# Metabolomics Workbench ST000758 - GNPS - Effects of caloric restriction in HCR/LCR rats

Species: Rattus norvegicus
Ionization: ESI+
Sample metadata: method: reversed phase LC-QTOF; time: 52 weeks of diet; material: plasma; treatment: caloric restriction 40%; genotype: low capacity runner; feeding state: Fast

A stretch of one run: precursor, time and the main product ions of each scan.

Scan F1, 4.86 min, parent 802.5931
184.0736 18
369.3522 5
784.5869 100
802.5935 34

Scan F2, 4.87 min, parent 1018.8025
369.3531 100
397.2945 2
398.3007 4
501.3933 12
518.4192 16
621.3025 7
638.3285 3
681.3666 2
1018.8040 21

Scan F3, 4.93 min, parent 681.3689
59.0630 6
369.3456 2
433.1501 2
453.1285 3
509.1858 10
565.2481 17
591.3015 2
621.3095 92
622.3139 3
639.3250 2
681.3709 100

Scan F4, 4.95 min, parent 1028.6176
149.0229 4
279.1588 2
391.2837 34
509.1875 3
565.2475 8
621.3093 100
638.3369 33
1028.6162 28

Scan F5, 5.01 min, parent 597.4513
59.0648 3
161.1307 9
179.1788 3
184.0722 3
219.1736 3
229.1078 4
369.3509 60
383.3296 7
385.3702 1
445.3707 5
504.3698 3
537.3367 5
537.3927 7
579.4590 2
597.4470 100

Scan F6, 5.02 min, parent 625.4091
59.0648 21
105.0712 61
312.2606 14
369.3545 66
370.3593 39
383.3289 91
384.3297 100
384.3569 25
565.3801 19
567.3719 16
590.4776 27
590.5065 12
608.4302 55
608.4500 40
608.4843 12

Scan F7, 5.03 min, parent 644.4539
105.0704 7
106.0743 3
227.1221 2
369.3513 44
370.3518 4
383.3296 10
386.2975 3
387.3094 4
427.3036 7
439.3730 2
439.3858 3
507.3625 5
509.4155 6
521.3369 4
591.4904 3
603.4623 2
609.4353 3
609.4606 3
609.4769 7
609.4949 4
626.4205 9
626.4814 3
627.4174 100
644.4575 87

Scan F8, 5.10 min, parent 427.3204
165.0902 10
193.1534 2
203.1054 2
221.1499 26
233.1547 79
239.1717 9
314.1910 5
315.1880 5
370.2413 4
371.2345 3
371.2539 16
392.4042 3
409.3667 3
410.3124 6
410.4153 8
427.3206 100

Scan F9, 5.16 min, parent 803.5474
184.0736 17
185.0765 3
784.5873 2
785.5885 100

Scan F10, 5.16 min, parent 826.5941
184.0735 18
767.5112 2
808.5864 100
826.5938 61

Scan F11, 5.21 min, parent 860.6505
184.0733 17
369.3491 3
599.5023 2
600.5091 6
784.5853 100
801.5159 3
802.5958 80
842.5871 10

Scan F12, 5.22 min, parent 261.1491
98.9786 100
99.9794 41
101.9171 9
139.9994 38
141.0033 33
141.0393 7
159.0341 12
160.0024 8
160.0384 23
200.0358 17
201.0572 9
219.0233 5
226.1825 5

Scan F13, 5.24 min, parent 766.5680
184.0744 5
331.1927 4
349.1965 2
363.1876 3
367.3391 7
369.3505 16
383.3318 49
384.3311 6
437.3238 5
475.3130 2
493.2820 3
589.4845 3
605.4787 4
607.4149 4
615.4958 2
647.4933 2
701.5566 2
706.4310 2
713.5035 7
713.5259 2
730.4983 4
730.5345 2
731.5279 10
748.5257 7
748.5479 2
749.5056 7
749.5359 20
766.5621 100

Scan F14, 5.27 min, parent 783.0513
184.0730 7
185.0807 1
367.3363 1
367.3489 1
369.3479 3
370.3572 2
383.3286 7
384.3345 2
506.3574 4
518.4875 2
524.3083 1
542.3284 1
565.3600 1
668.2980 1
701.5359 4
701.5926 1
705.5345 2
723.5358 1
723.5574 4
731.5374 1
747.5150 1
753.5216 3
764.5418 5
764.5692 8
764.5907 2
765.5104 2
765.5694 4
783.0507 100

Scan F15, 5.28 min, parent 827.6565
184.0734 18
185.0760 3
809.5892 100

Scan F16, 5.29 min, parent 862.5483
125.0022 8
184.0732 44
185.0714 13
391.2900 12
679.4592 16
679.5170 16
740.5125 7
786.5901 74
800.5476 7
802.5027 55
802.5380 10
803.4595 9
803.4817 44
803.5353 10
803.5953 12
803.6094 7
804.5538 7
804.5956 11
804.6257 35
809.5785 55
827.5628 17
827.5931 10
827.6520 8
831.5381 20
832.5637 10
844.5991 100
844.6483 36
845.5378 10

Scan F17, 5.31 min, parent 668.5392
119.0849 2
131.0834 3
159.0789 5
177.1250 3
179.1434 6
253.1243 12
269.1750 2
277.2212 7
339.2884 28
351.2508 8
367.3329 2
369.2619 5
369.3523 34
493.3953 61
533.4254 65
595.2849 6
595.3112 22
595.3267 46
610.4838 6
615.4987 65
633.4904 18
633.5251 38
650.5102 6
651.3477 11
651.3848 73
668.5384 100

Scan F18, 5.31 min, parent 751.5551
184.0703 8
293.2166 6
367.3374 2
369.3501 12
370.3567 4
383.3317 63
384.3299 12
386.3362 2
697.5229 4
716.5417 4
733.4999 2
733.5522 10
734.4119 3
734.4443 5
734.5204 3
734.5517 5
751.5532 100

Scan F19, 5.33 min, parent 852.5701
184.0732 18
575.5030 3
834.5982 100

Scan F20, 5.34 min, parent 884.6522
184.0732 11
369.3598 2
392.3022 3
724.5378 4
799.5226 2
808.5863 100
813.5109 6
822.5172 2
826.5962 79
848.6327 9
866.5507 3
866.5866 5
866.6537 3

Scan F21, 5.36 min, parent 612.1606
207.0346 9
223.0638 32
226.1052 5
244.0921 9
265.0214 7
267.0029 6
273.2570 5
281.0515 75
297.0806 59
299.0605 27
299.0753 6
355.0708 85
367.3380 52
369.3556 26
370.3576 5
373.0824 9
385.3475 16
457.0184 10
475.0127 5
487.0602 6
505.0659 12
577.4754 5
594.4470 13
595.1135 13
595.1339 16
595.3026 11
595.4213 9
612.1672 100

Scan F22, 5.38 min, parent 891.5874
163.1134 1
217.1555 3
219.1743 16
260.1669 2
307.1168 2
346.1754 2
362.1675 3
363.1802 1
469.2245 1
524.2789 3
525.2805 2
552.4078 1
564.2955 1
564.3396 10
581.3376 2
631.3250 2
686.3930 1
687.3960 1
688.3927 1
742.4216 2
743.4506 7
782.5050 4
799.5135 26
804.5487 1
832.5004 2
856.5574 1
873.6433 1
891.5832 100

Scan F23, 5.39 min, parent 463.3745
123.1154 3
177.0948 5
179.0649 3
341.1801 54
342.1807 11
343.1958 9
351.3502 3
359.1929 5
360.2030 12
375.2853 5
387.3660 3
399.3614 8
399.3870 5
403.3583 7
417.3670 3
424.2736 9
424.2967 6
427.3592 7
429.0953 9
430.0901 17
433.2746 42
433.2967 3
435.3733 7
445.3674 100
446.1272 21
446.3285 4
446.3419 5
463.3709 100

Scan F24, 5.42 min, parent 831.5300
184.0723 5
185.0766 1
186.0791 1
219.1747 5
350.1676 2
369.3544 1
378.1738 1
463.1974 1
568.3320 3
606.3916 1
702.3866 2
758.4229 1
771.5046 1
772.5379 1
786.5008 33
796.5750 1
811.6068 1
812.5999 1
813.6135 30
831.5349 100

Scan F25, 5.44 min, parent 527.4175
69.0772 2
81.0744 2
98.0616 2
116.0702 6
121.1001 3
135.1188 3
147.1156 6
149.1345 3
159.0751 15
161.1354 5
203.1822 4
215.1787 4
243.2074 9
259.2458 7
273.2615 3
328.1969 3
369.3526 100
411.3575 11
492.3992 4
492.4822 7
527.4229 39

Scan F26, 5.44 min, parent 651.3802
131.0437 2
131.0863 2
159.0837 8
175.0171 3
187.1533 3
215.1355 5
231.0770 2
243.2250 3
249.7437 3
253.1174 7
261.2300 3
314.2574 3
335.2532 8
335.2801 3
336.2592 4
337.2742 4
338.2766 15
370.3566 4
461.3564 3
489.3192 2
539.2505 5
595.3290 18
598.5009 14
615.5145 15
616.4978 100

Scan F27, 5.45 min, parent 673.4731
119.0878 19
120.0894 13
121.0957 4
236.1479 4
283.2087 6
284.2079 6
288.1693 4
299.2040 3
337.2701 6
338.2809 14
358.2523 7
362.2692 4
369.3475 16
370.3549 13
535.3748 6
536.3964 3
595.4596 8
613.4280 3
613.4636 16
620.4728 3
620.4912 9
638.4857 55
638.5239 5
654.3505 6
656.4457 100

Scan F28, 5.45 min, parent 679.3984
59.0640 51
147.1231 14
311.1602 13
340.3521 100
340.3787 14
370.3442 22
621.3378 79
661.4857 19

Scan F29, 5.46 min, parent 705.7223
125.0030 4
175.1450 4
184.0726 90
185.0722 5
185.0784 12
219.1786 10
331.3391 3
337.0905 12
340.3573 100
341.1499 7
349.3490 7
366.3726 71
369.3543 27
370.3568 23
645.3954 10
705.7131 52

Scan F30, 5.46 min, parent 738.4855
88.1146 43
184.0739 14
257.2178 3
257.2273 10
293.2091 44
308.2616 15
348.2746 8
367.3348 24
367.3546 4
369.3442 39
385.3619 20
391.2866 17
411.3206 4
411.3407 13
431.3476 9
465.2834 36
465.2960 5
605.4739 100
658.4927 5
685.5555 42
703.5748 22
721.5554 11

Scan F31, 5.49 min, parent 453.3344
88.1130 4
134.0932 1
187.0351 28
240.1601 1
393.3037 1
407.3549 4
435.3804 5
453.3325 100

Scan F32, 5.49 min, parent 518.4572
88.1134 31
95.0842 1
117.0710 1
133.0973 1
157.1004 1
159.1142 1
165.1635 1
167.0695 2
173.1352 1
201.1679 1
255.2136 1
259.2022 1
325.2889 1
367.3363 27
385.3470 16
399.2758 1
421.3657 3
431.3518 16
483.3714 2
483.3879 2
501.3964 2
518.4558 100

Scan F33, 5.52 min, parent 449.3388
59.0628 58
85.1036 3
149.0236 2
150.0242 4
151.0282 2
152.0947 1
165.0885 3
167.0897 2
367.2615 1
431.3783 20
431.4023 3
432.3542 24
449.3418 100

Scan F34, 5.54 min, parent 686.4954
135.1129 2
175.1357 2
217.1961 3
233.2292 4
257.2286 4
279.1560 4
295.1799 3
369.3519 100
370.3282 3
370.3463 9
370.3663 3
371.3529 3
383.3664 3
385.3545 4
626.3701 5
626.4018 3
633.4615 7
639.2220 5
651.4772 28
668.5057 8
669.4528 14
669.4960 5
686.5054 61

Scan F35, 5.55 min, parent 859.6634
184.0724 10
369.3443 2
370.3544 2
413.2634 24
413.3341 1
469.3325 3
469.3606 3
806.5853 2
841.5510 3
841.5771 1
841.6249 2
841.6675 1
842.5614 1
856.8143 1
856.8753 1
859.6583 100

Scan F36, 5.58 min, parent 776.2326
73.0473 1
147.0658 1
149.0441 1
184.0740 2
207.0326 1
223.0649 7
266.9989 3
281.0520 10
285.0126 1
297.0811 6
299.0630 4
341.0178 10
355.0709 31
359.0264 2
371.1021 36
389.1141 3
415.0371 3
429.0872 18
445.1197 20
503.1058 13
519.1400 6
593.4451 1
717.4357 1
717.4595 2
741.1953 15
758.5644 1
774.1096 1
776.2297 100

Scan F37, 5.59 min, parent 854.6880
149.0232 3
184.0739 15
279.1596 3
391.2842 26
429.3779 4
447.3498 10
577.5175 2
836.6106 100

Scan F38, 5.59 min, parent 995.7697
369.3502 2
370.3659 4
469.3289 31
469.3505 5
469.3694 11
547.6344 3
549.3911 100
605.4153 3
837.4999 4
933.5621 4
937.5768 3
937.6119 22
937.6404 13
959.6675 4

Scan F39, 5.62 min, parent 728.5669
135.1173 1
184.0729 24
185.0740 4
185.0851 1
219.1841 1
337.0921 1
367.3337 7
369.3349 3
369.3557 11
383.3287 7
384.3292 1
385.3439 3
397.3112 1
397.3872 1
565.4640 3
624.4545 7
668.4843 5
675.5361 5
693.5530 11
711.5397 1
728.5746 100

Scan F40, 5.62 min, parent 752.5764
146.9843 6
184.0715 2
317.2053 2
367.3365 25
368.3380 3
369.3550 11
370.3518 3
383.3317 100
384.3343 12
385.3305 3
385.3483 4
547.4758 9
569.4551 28
573.5286 10
599.4507 4
617.4597 8
681.4853 3
681.5183 7
693.4445 44
699.5322 22
717.5386 30
734.5516 4
734.5886 3
735.4583 6
735.5770 17
750.1006 3
750.1856 6

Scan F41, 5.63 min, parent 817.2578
59.0625 8
179.1061 23
184.0745 35
219.1729 51
369.3542 6
370.3533 21
384.3389 4
397.1692 4
430.3729 5
470.2225 12
507.3536 5
564.3318 8
632.3307 22
688.3737 26
730.5428 51
730.5728 6
764.5410 6
782.5266 6
782.5680 9
798.5979 16
799.5275 6
799.5701 3
799.5991 68
800.4999 47
800.5534 16
808.0423 6
808.6041 32
817.2662 100

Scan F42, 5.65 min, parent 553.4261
59.0617 9
81.0727 3
147.1183 12
161.1310 4
167.0838 18
179.1880 2
185.0864 18
189.1671 5
201.1624 2
243.2114 15
313.1732 17
313.1957 17
327.0780 15
327.0940 6
328.0902 18
329.0931 15
342.0244 6
369.3497 70
383.1458 21
383.3283 19
384.1454 48
385.1543 22
440.2048 60
441.2080 100
496.2766 29
497.2705 64
535.4188 17
535.4402 8

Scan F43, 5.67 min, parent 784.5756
147.1152 1
161.1341 2
184.0727 8
219.1748 23
243.2100 2
293.2110 1
345.1730 1
363.1788 1
365.1967 1
367.3352 9
369.3522 26
371.3535 1
381.1939 3
383.3352 6
399.2100 2
482.3617 2
583.5079 1
605.4739 2
713.5512 1
731.5289 3
749.5303 1
749.5486 4
766.5571 6
766.5867 3
767.3807 1
767.5388 7
767.5989 1
784.5783 100

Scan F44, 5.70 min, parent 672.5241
105.0686 2
106.0739 2
147.1199 2
215.1813 2
233.2226 3
243.2068 2
259.2459 3
273.2641 2
287.2796 2
313.2878 2
337.2794 2
367.3333 2
369.3498 78
370.3616 2
415.3251 3
534.3851 3
535.3859 2
539.4229 2
549.3620 3
568.4340 13
594.4569 4
612.4625 17
637.4285 3
637.4792 10
654.4755 4
655.4471 44
655.5168 3
672.5143 100

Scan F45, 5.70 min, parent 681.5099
59.0621 1
184.0742 1
291.2228 2
369.3507 2
383.3343 17
621.3105 4
664.4369 5
664.4686 5
664.5260 1
681.5007 100

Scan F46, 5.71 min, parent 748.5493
184.0744 3
185.0764 2
331.1930 5
362.1957 2
364.2049 1
367.3315 3
369.3552 9
383.3302 16
383.3534 3
384.3289 3
575.5105 2
695.5165 3
712.5460 3
713.5322 16
730.5470 1
731.5106 3
731.5494 6
731.5723 1
746.1656 1
748.5503 100

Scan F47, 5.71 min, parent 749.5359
184.0734 4
185.0756 2
243.2165 2
247.2490 1
365.3222 2
367.3407 4
368.3538 3
369.3554 9
383.3315 43
383.6803 2
384.3274 6
384.3519 3
392.2898 3
576.5079 1
689.5056 2
713.6050 2
731.5450 11
731.5667 2
732.5222 7
749.5378 100

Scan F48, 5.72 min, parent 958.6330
439.1877 2
495.2656 23
551.3282 100
568.3525 26
568.4246 7
576.4453 3
611.3660 3
690.5584 4
737.5626 2
854.5456 3
887.6558 3
887.6735 7
905.6491 4
905.6778 8
905.7184 3

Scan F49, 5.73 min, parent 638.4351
88.1142 12
223.0506 2
271.2103 2
279.1165 7
335.1765 4
369.3533 6
453.1152 4
453.1411 2
509.1830 22
565.2480 13
585.4895 2
603.4992 3
621.3124 100
638.4382 74

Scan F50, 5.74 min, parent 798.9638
113.1338 4
149.0230 21
167.0347 7
184.0742 14
279.1591 10
367.3270 2
367.3493 2
369.3556 13
383.3311 3
391.1198 2
391.2831 100
392.2966 2
408.3023 3
429.3824 3
506.3558 4
745.5659 9
763.5505 4
763.6032 10
767.5797 3
780.5425 17
780.5811 13
780.6242 3
781.5924 2

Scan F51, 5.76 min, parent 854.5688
184.0735 14
391.2846 1
502.3276 1
577.5243 5
794.4998 2
795.4670 1
801.5442 1
808.5893 1
836.6156 40
854.5776 100
